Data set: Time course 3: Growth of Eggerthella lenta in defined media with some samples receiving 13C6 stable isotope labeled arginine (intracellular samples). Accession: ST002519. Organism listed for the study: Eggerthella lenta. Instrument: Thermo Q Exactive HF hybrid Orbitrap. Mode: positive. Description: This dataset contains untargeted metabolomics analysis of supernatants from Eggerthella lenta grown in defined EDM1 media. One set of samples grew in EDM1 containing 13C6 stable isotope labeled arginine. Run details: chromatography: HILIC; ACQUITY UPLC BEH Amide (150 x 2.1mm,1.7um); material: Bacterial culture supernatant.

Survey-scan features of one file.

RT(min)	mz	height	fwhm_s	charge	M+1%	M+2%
1.61	193.1056	3.1e4	9	-	-	-
1.61	482.4060	2.5e4	7	-	-	-
1.62	214.1155	1.1e5	6	-	-	-
1.63	98.5121	1.1e5	6	-	-	-
1.63	214.0480	9.0e4	8	-	-	-
1.63	137.9644	3.8e4	19	-	-	-
1.63	141.9652	3.5e4	8	-	-	-
1.63	144.9887	3.3e4	4	-	-	-
1.64	196.1805	2.1e5	14	-	-	-
1.64	216.0739	5.7e4	9	-	-	-
1.64	130.9666	4.9e4	5	-	-	-
1.64	333.3196	4.8e4	17	-	-	-
1.64	304.8925	4.3e4	88	-	-	-
1.64	197.1655	3.3e4	16	-	-	-
1.64	196.9432	3.1e4	6	-	-	-
1.65	197.1681	1.1e5	35	-	-	-
1.65	158.0349	5.3e4	9	-	-	-
1.65	283.1749	3.1e4	3	-	-	-
1.65	89.0710	2.9e4	22	-	-	-
1.65	494.8130	2.8e4	16	-	-	-
1.67	151.0966	5.4e4	26	-	-	-
1.67	112.0507	3.2e4	16	-	-	-
1.67	109.0762	2.6e4	6	-	-	-
1.69	239.1495	1.3e5	11	-	-	-
1.69	106.0498	5.8e4	2	-	-	-
1.69	200.2371	4.9e4	33	-	-	-
1.69	161.0264	3.1e4	12	-	-	-
1.70	213.2131	1.3e5	9	-	-	-
1.70	128.1183	3.3e4	39	-	-	-
1.70	213.8674	2.9e4	6	-	-	-
1.70	81.0335	2.4e4	6	-	-	-
1.72	225.2052	3.0e4	6	-	-	-
1.72	176.9529	2.8e4	17	-	-	-
1.73	256.1760	6.6e4	11	-	-	-
1.73	106.0497	5.6e4	4	-	-	-
1.73	131.9620	3.6e4	27	-	-	-
1.73	61.0409	3.1e4	7	-	-	-
1.73	288.1965	2.7e4	17	-	-	-
1.73	158.9616	2.4e4	15	-	-	-
1.75	156.1021	1.8e5	4	-	-	-
1.75	300.2021	1.5e5	7	-	-	-
1.75	174.1129	7.4e4	7	-	-	-
1.75	283.1756	5.9e4	5	-	-	-
1.75	214.0509	5.6e4	6	-	-	-
1.75	213.9748	4.8e4	12	-	-	-
1.75	144.9789	3.3e4	6	-	-	-
1.75	133.9271	3.0e4	41	-	-	-
1.75	101.0962	2.7e4	9	-	-	-
1.75	144.9866	2.6e4	4	-	-	-
1.75	98.9699	2.5e4	8	-	-	-
1.75	81.0449	2.2e4	6	-	-	-
1.76	119.0856	6.2e4	10	-	-	-
1.76	128.0820	2.2e4	14	-	-	-
1.77	214.1313	7.1e4	6	-	-	-
1.77	216.0734	4.7e4	3	-	-	-
1.77	159.0267	4.5e4	14	-	-	-
1.77	88.9322	2.9e4	3	-	-	-
1.77	195.4004	2.8e4	4	-	-	-
1.77	133.0319	2.5e4	6	-	-	-
1.78	106.0499	5.7e4	3	-	-	-
1.78	274.1227	3.3e4	5	-	-	-
1.78	160.9728	2.3e4	5	-	-	-
1.80	119.0855	6.6e4	3	-	-	-
1.80	142.1592	3.7e4	7	-	-	-
1.80	195.9936	3.4e4	11	-	-	-
1.80	60.0559	3.1e4	34	-	-	-
1.80	167.1543	2.8e4	8	-	-	-
1.81	84.0809	1.4e5	7	-	-	-
1.81	138.0916	1.2e5	307	-	-	-
1.81	214.0527	7.8e4	4	-	-	-
1.81	214.0414	5.3e4	13	-	-	-
1.81	178.0355	4.9e4	10	-	-	-
1.81	196.9432	3.5e4	3	-	-	-
1.81	144.9625	2.3e4	7	-	-	-
1.82	92.0370	2.3e5	12	-	-	-
1.82	196.1802	2.2e5	13	-	-	-
1.82	332.3161	2.1e5	22	-	-	-
1.82	101.0792	1.3e5	15	-	-	-
1.82	344.2279	1.3e5	5	-	-	-
1.82	198.1961	1.0e5	68	-	-	-
1.82	118.0681	7.2e4	30	-	-	-
1.82	196.1525	7.2e4	6	-	-	-
1.82	228.2323	6.7e4	24	-	-	-
1.82	302.8977	4.1e4	6	-	-	-
1.82	196.1898	4.0e4	6	-	-	-
1.82	144.9885	3.9e4	7	-	-	-
1.82	178.9905	3.8e4	5	-	-	-
1.82	218.0844	3.1e4	6	-	-	-
1.82	176.1438	2.9e4	14	-	-	-
1.82	126.0744	2.7e4	7	-	-	-
1.82	117.1387	2.7e4	14	-	-	-
1.82	230.1397	2.7e4	6	-	-	-
1.83	438.3794	4.8e4	6	-	-	-
1.83	158.0350	4.7e4	21	-	-	-
1.83	227.2197	4.6e4	8	-	-	-
1.83	143.9811	4.1e4	22	-	-	-
1.83	494.8125	3.7e4	6	-	-	-
1.83	208.1803	3.6e4	8	-	-	-
1.83	404.3011	2.9e4	9	-	-	-
1.83	317.9003	2.6e4	13	-	-	-
1.84	196.1783	2.0e5	8	-	-	-
1.84	142.0040	1.6e5	4	-	-	-
1.84	196.2189	8.0e4	7	-	-	-
1.84	78.0423	4.9e4	5	-	-	-
1.84	318.8866	4.0e4	49	-	-	-
1.84	291.8847	3.4e4	9	-	-	-
1.84	268.1396	3.2e4	11	-	-	-
1.84	188.1069	2.8e4	16	-	-	-
1.84	89.0791	2.6e4	10	-	-	-
1.84	133.9303	2.5e4	9	-	-	-
1.85	197.1681	1.1e5	25	-	-	-
1.85	155.1180	2.5e4	9	-	-	-
1.86	196.1560	1.0e5	15	-	-	-
1.86	196.1865	6.4e4	19	-	-	-
1.86	118.0692	5.7e4	12	-	-	-
1.86	110.0200	5.0e4	7	-	-	-
1.86	132.1077	3.8e4	6	-	-	-
1.86	213.1606	3.4e4	7	-	-	-
1.86	87.0442	2.6e4	4	-	-	-
1.86	69.0701	2.6e4	7	-	-	-
1.86	157.0974	2.5e4	5	-	-	-
1.86	203.1255	2.3e4	5	-	-	-
1.87	388.2545	8.2e4	6	-	-	-
1.87	173.1284	3.9e4	26	-	-	-
1.87	108.5176	3.0e4	22	-	-	-
1.87	117.0659	2.3e4	10	-	-	-
1.88	225.2044	2.6e4	8	-	-	-
1.89	142.0039	1.8e5	3	-	-	-
1.89	214.0604	7.2e4	9	-	-	-
1.89	214.1257	6.0e4	6	-	-	-
1.89	106.0499	4.9e4	6	-	-	-
1.89	198.1598	4.1e4	10	-	-	-
1.89	394.3528	3.9e4	33	-	-	-
1.89	260.1863	3.6e4	3	-	-	-
1.89	154.9669	2.6e4	13	-	-	-
1.90	284.9110	2.8e4	10	-	-	-
1.92	119.0714	3.7e4	123	-	-	-
1.92	224.9923	2.5e4	6	-	-	-
1.93	215.1048	1.1e5	5	-	-	-
1.93	78.0422	4.9e4	5	-	-	-
1.93	193.1426	4.9e4	36	-	-	-
1.93	193.1056	4.3e4	15	-	-	-
1.93	159.0265	3.8e4	7	-	-	-
1.93	183.9621	3.0e4	15	-	-	-
1.93	143.9626	2.8e4	5	-	-	-
1.93	81.0335	2.3e4	14	-	-	-
1.93	119.9752	2.2e4	10	-	-	-
1.93	130.1228	2.2e4	4	-	-	-
1.94	214.9722	1.7e5	5	-	-	-
1.94	213.2124	1.6e5	4	-	-	-
1.94	196.1524	7.3e4	7	-	-	-
1.94	119.0856	6.7e4	10	-	-	-
1.94	195.3986	4.5e4	13	-	-	-
1.94	187.1520	4.2e4	33	-	-	-
1.94	115.0948	3.8e4	66	-	-	-
1.94	196.9440	3.4e4	5	-	-	-
1.94	213.9678	2.9e4	13	-	-	-
1.94	81.0448	2.8e4	7	-	-	-
1.94	134.1062	2.4e4	4	-	-	-
1.95	70.0652	2.6e5	5	-	-	-
1.95	140.9619	1.9e5	50	-	-	-
1.95	197.1678	1.0e5	12	-	-	-
1.95	214.0568	6.4e4	4	-	-	-
1.95	106.0500	5.9e4	5	-	-	-
1.95	223.0543	4.8e4	90	-	-	-
1.95	432.2810	3.9e4	7	-	-	-
1.95	301.9135	3.4e4	7	-	-	-
1.95	130.0652	2.9e4	29	-	-	-
1.95	215.0775	2.9e4	5	-	-	-
1.95	210.1484	2.7e4	5	-	-	-
1.96	230.2475	1.3e5	4	-	-	-
1.96	150.0584	9.3e4	12	-	-	-
1.96	214.0535	6.5e4	7	-	-	-
1.96	245.1143	5.0e4	16	-	-	-
1.96	216.0734	4.7e4	7	-	-	-
1.96	100.5101	3.3e4	51	-	-	-
1.96	339.3458	3.3e4	7	-	-	-
1.96	121.0843	3.2e4	6	-	-	-
1.96	160.9728	2.6e4	10	-	-	-
1.96	103.0543	2.4e4	7	-	-	-
1.96	120.0720	2.3e4	8	-	-	-
1.96	60.0639	2.3e4	9	-	-	-
1.96	176.9599	2.3e4	4	-	-	-
1.96	89.9402	2.3e4	7	-	-	-
1.97	214.0299	2.6e5	5	-	-	-
1.97	98.0965	1.4e5	48	-	-	-
1.97	268.1396	3.4e4	6	-	-	-
1.97	227.1753	3.3e4	8	-	-	-
1.97	99.9693	3.0e4	16	-	-	-
1.98	215.1050	9.5e4	4	-	-	-
1.98	196.1175	6.4e4	23	-	-	-
1.98	299.8900	4.3e4	44	-	-	-
1.98	140.9918	3.6e4	48	-	-	-
1.98	209.9457	3.3e4	5	-	-	-
1.98	350.3272	2.9e4	19	-	-	-
1.98	85.0761	2.7e4	8	-	-	-
1.98	123.0555	2.5e4	19	-	-	-
1.99	196.2205	8.3e4	37	-	-	-
1.99	218.0912	4.8e4	81	-	-	-
1.99	476.3076	3.8e4	4	-	-	-
1.99	167.1544	2.8e4	7	-	-	-
1.99	72.0819	2.5e4	9	-	-	-
2.00	214.2045	5.3e4	14	-	-	-
2.00	160.0970	2.6e4	8	-	-	-
2.00	433.3321	2.5e4	13	-	-	-
2.00	137.9645	2.5e4	20	-	-	-
2.01	214.0519	6.2e4	4	-	-	-
2.01	219.0480	5.1e4	7	-	-	-
2.01	78.0422	4.8e4	8	-	-	-
2.02	133.0319	2.4e4	6	-	-	-
2.03	196.1834	6.7e4	4	-	-	-
2.03	144.9887	2.7e4	12	-	-	-
2.03	171.1384	2.3e4	13	-	-	-
2.03	126.0746	2.2e4	7	-	-	-
2.03	183.1498	2.2e4	4	-	-	-
2.04	196.2231	4.3e4	7	-	-	-
2.04	226.0124	4.0e4	18	-	-	-
2.04	420.3189	2.9e4	7	-	-	-
2.05	84.0809	1.7e5	29	-	-	-
2.05	101.0791	1.4e5	31	-	-	-
2.05	225.2052	3.1e4	7	-	-	-
2.06	213.2081	8.3e4	15	-	-	-
2.06	124.0395	3.3e4	20	-	-	-
2.06	290.2690	3.0e4	9	-	-	-
2.06	157.0974	2.9e4	15	-	-	-
2.06	117.0659	2.6e4	7	-	-	-
2.06	196.1434	2.5e4	7	-	-	-
2.06	141.1388	2.3e4	7	-	-	-
2.06	154.9904	2.2e4	7	-	-	-
2.07	305.2884	1.5e5	16	-	-	-
2.07	214.0635	1.5e5	6	-	-	-
2.07	196.1560	1.1e5	9	-	-	-
2.07	214.1191	8.7e4	6	-	-	-
2.07	114.9564	8.2e4	67	-	-	-
2.07	214.0549	7.4e4	18	-	-	-
2.07	214.2109	5.3e4	23	-	-	-
2.07	213.9746	5.2e4	26	-	-	-
2.07	424.3635	3.7e4	53	-	-	-
2.07	210.1486	3.6e4	8	-	-	-
2.07	215.0776	3.4e4	3	-	-	-
2.07	155.1181	3.4e4	10	-	-	-
2.07	244.1916	2.7e4	6	-	-	-
2.07	188.1290	2.7e4	13	-	-	-
2.07	195.9936	2.6e4	8	-	-	-
2.07	404.3008	2.3e4	8	-	-	-
2.08	231.1029	6.1e4	28	-	-	-
2.08	158.0196	4.7e4	9	-	-	-
2.08	87.0442	3.3e4	8	-	-	-
2.08	213.0773	3.2e4	7	-	-	-
2.08	284.9111	2.7e4	6	-	-	-
2.08	161.0264	2.3e4	13	-	-	-
2.10	196.1502	4.4e4	6	-	-	-
2.10	89.0710	2.3e4	11	-	-	-
2.10	176.9597	2.2e4	7	-	-	-
2.10	214.0674	1.8e5	7	-	-	-
2.10	75.0999	1.7e5	40	-	-	-
2.10	215.0350	3.9e4	19	-	-	-
2.10	313.9056	3.1e4	23	-	-	-
2.10	144.9625	2.7e4	15	-	-	-
2.10	126.1108	2.5e4	28	-	-	-
2.10	81.0335	2.2e4	2	-	-	-
2.11	302.2694	1.8e5	6	-	-	-
2.11	208.1807	4.2e4	28	-	-	-
2.11	275.2775	3.3e4	5	-	-	-
2.11	129.9587	3.2e4	41	-	-	-
2.11	89.1073	2.9e4	10	-	-	-
2.11	108.0809	2.6e4	3	-	-	-
2.11	408.3694	2.2e4	13	-	-	-
2.12	229.1999	3.6e4	15	-	-	-
2.12	74.0989	3.0e4	5	-	-	-
2.12	291.8844	2.7e4	6	-	-	-
2.12	60.0810	2.3e4	5	-	-	-
2.14	103.9557	1.6e5	81	-	-	-
2.14	150.0585	1.2e5	27	-	-	-
2.14	215.1034	1.0e5	60	-	-	-
2.14	196.9433	3.0e4	8	-	-	-
2.14	144.9569	2.6e4	4	-	-	-
2.14	208.1086	2.3e4	5	-	-	-
2.14	137.0002	2.2e4	4	-	-	-
2.14	197.1676	1.1e5	15	-	-	-
2.14	196.1837	1.1e5	7	-	-	-
2.14	146.0966	5.6e4	12	-	-	-
2.14	131.1625	4.1e4	12	-	-	-
2.14	218.0844	2.7e4	4	-	-	-
2.14	69.0448	2.2e4	9	-	-	-
2.15	214.0599	9.4e4	15	-	-	-
2.15	214.1225	8.1e4	15	-	-	-
2.15	134.0812	4.2e4	5	-	-	-
2.15	198.1349	2.8e4	3	-	-	-
2.15	256.1764	2.7e4	4	-	-	-
2.15	209.9457	2.7e4	4	-	-	-
2.15	191.9629	2.4e4	7	-	-	-
2.17	214.0261	3.9e4	3	-	-	-
2.17	312.1656	2.9e4	7	-	-	-
2.17	133.0795	2.3e4	9	-	-	-
2.18	70.0653	2.6e5	10	1	7	-
2.18	106.0499	4.9e4	5	-	-	-
2.18	78.0422	4.8e4	7	-	-	-
2.18	178.9905	3.0e4	8	-	-	-
2.18	196.1453	2.9e4	3	-	-	-
2.19	118.0679	8.4e4	4	-	-	-
2.19	194.1588	3.8e4	5	-	-	-
2.19	288.1964	3.2e4	20	-	-	-
2.19	460.2700	2.8e4	18	-	-	-
2.19	536.1658	2.6e4	11	-	-	-
2.19	137.9644	2.3e4	28	-	-	-
2.19	184.9895	2.3e4	4	-	-	-
2.19	73.0889	2.5e4	5	-	-	-
2.22	198.1813	2.2e5	3	-	-	-
2.22	98.0965	1.7e5	36	-	-	-
2.22	214.0600	8.6e4	9	-	-	-
2.22	78.0422	4.5e4	2	-	-	-
2.22	215.0771	4.4e4	6	-	-	-
2.22	193.1055	3.9e4	19	-	-	-
2.22	482.4059	3.3e4	30	-	-	-
2.22	462.1472	3.0e4	17	-	-	-
2.22	133.0319	2.9e4	24	-	-	-
2.22	85.0761	2.8e4	5	-	-	-
2.22	225.2053	2.8e4	15	-	-	-
2.22	109.0762	2.7e4	13	-	-	-
2.23	197.1678	1.2e5	12	-	-	-
2.23	196.1528	7.2e4	15	-	-	-
2.23	214.0497	7.2e4	5	-	-	-
2.23	198.1332	2.9e4	2	-	-	-
2.24	144.9790	2.7e4	5	-	-	-
2.25	316.3212	1.3e5	3	-	-	-
2.25	213.2074	7.3e4	11	-	-	-
2.25	152.0475	3.5e4	18	-	-	-
2.25	380.3375	3.1e4	63	-	-	-
2.25	350.3272	2.9e4	17	-	-	-
2.25	268.1398	2.7e4	5	-	-	-
2.25	179.1431	2.4e4	9	-	-	-
2.26	214.1122	2.4e5	17	-	-	-
2.26	214.0639	1.5e5	5	-	-	-
2.26	95.0492	1.4e5	50	-	-	-
2.26	196.1897	6.0e4	13	-	-	-
2.26	214.1327	4.3e4	11	-	-	-
2.26	167.1543	2.6e4	17	-	-	-
2.26	183.1497	2.4e4	4	-	-	-
2.26	452.3954	2.2e4	9	-	-	-
2.27	196.1561	1.3e5	21	-	-	-
2.27	218.0844	3.9e4	5	-	-	-
2.27	159.0267	3.9e4	34	-	-	-
2.27	200.2371	3.6e4	6	-	-	-
2.27	198.2032	2.8e4	11	-	-	-
2.27	176.9599	2.2e4	5	-	-	-
2.29	142.0040	1.6e5	6	-	-	-
2.29	106.0499	4.2e4	4	-	-	-
2.29	73.0890	3.0e4	37	-	-	-
2.29	215.1569	3.0e4	12	-	-	-
2.31	200.1848	3.7e4	48	-	-	-
2.31	212.1649	3.7e4	13	-	-	-
2.31	127.9678	2.3e4	13	-	-	-
2.32	88.0758	2.7e5	4	-	-	-
2.32	106.0498	4.2e4	3	-	-	-
2.32	210.1849	3.7e4	36	-	-	-
2.32	81.0448	3.3e4	9	-	-	-
2.32	85.0761	3.3e4	4	-	-	-
2.32	200.0751	3.2e4	6	-	-	-
2.32	176.9529	3.1e4	37	-	-	-
2.32	108.5176	3.0e4	16	-	-	-
2.32	91.0417	3.0e4	82	-	-	-
2.32	140.9916	2.7e4	11	-	-	-
2.32	433.2417	2.2e4	8	-	-	-
2.32	183.1934	2.2e4	5	-	-	-
2.33	164.1072	3.6e4	50	-	-	-
2.33	121.0843	2.5e4	9	-	-	-
2.33	183.1499	2.4e4	10	-	-	-
2.33	154.9905	2.2e4	10	-	-	-
2.35	182.1905	1.2e5	13	-	-	-
2.35	268.1396	3.1e4	5	-	-	-
2.35	181.1700	3.1e4	7	-	-	-
2.35	183.9621	2.9e4	14	-	-	-
2.35	160.0311	2.7e4	9	-	-	-
2.35	302.8977	2.4e4	5	-	-	-
2.36	196.1170	5.1e4	10	-	-	-
2.36	214.0396	5.1e4	12	-	-	-
2.36	195.1858	3.9e4	69	-	-	-
2.36	123.0554	2.7e4	19	-	-	-
2.36	103.0543	2.3e4	22	-	-	-
2.36	130.1228	2.2e4	13	-	-	-
2.37	214.1191	9.8e4	10	-	-	-
2.37	184.9898	2.3e4	13	-	-	-
2.37	196.1403	2.2e4	6	-	-	-
2.38	139.0504	1.2e5	4	-	-	-
2.38	105.9539	7.7e4	72	-	-	-
2.38	196.1514	6.2e4	7	-	-	-
2.38	214.0439	5.2e4	4	-	-	-
2.38	126.0551	2.5e4	20	-	-	-
2.38	408.3690	2.4e4	6	-	-	-
2.38	101.0962	2.3e4	13	-	-	-
2.39	229.2000	3.2e4	9	-	-	-
2.39	299.8899	2.7e4	3	-	-	-
2.39	339.3455	2.5e4	10	-	-	-
2.40	214.1156	1.3e5	4	-	-	-
2.42	92.0370	2.5e5	11	1	6	-
2.42	226.0126	3.7e4	20	-	-	-
2.42	187.1520	3.5e4	17	-	-	-
2.42	182.9895	3.4e4	3	-	-	-
2.42	89.0710	3.1e4	8	-	-	-
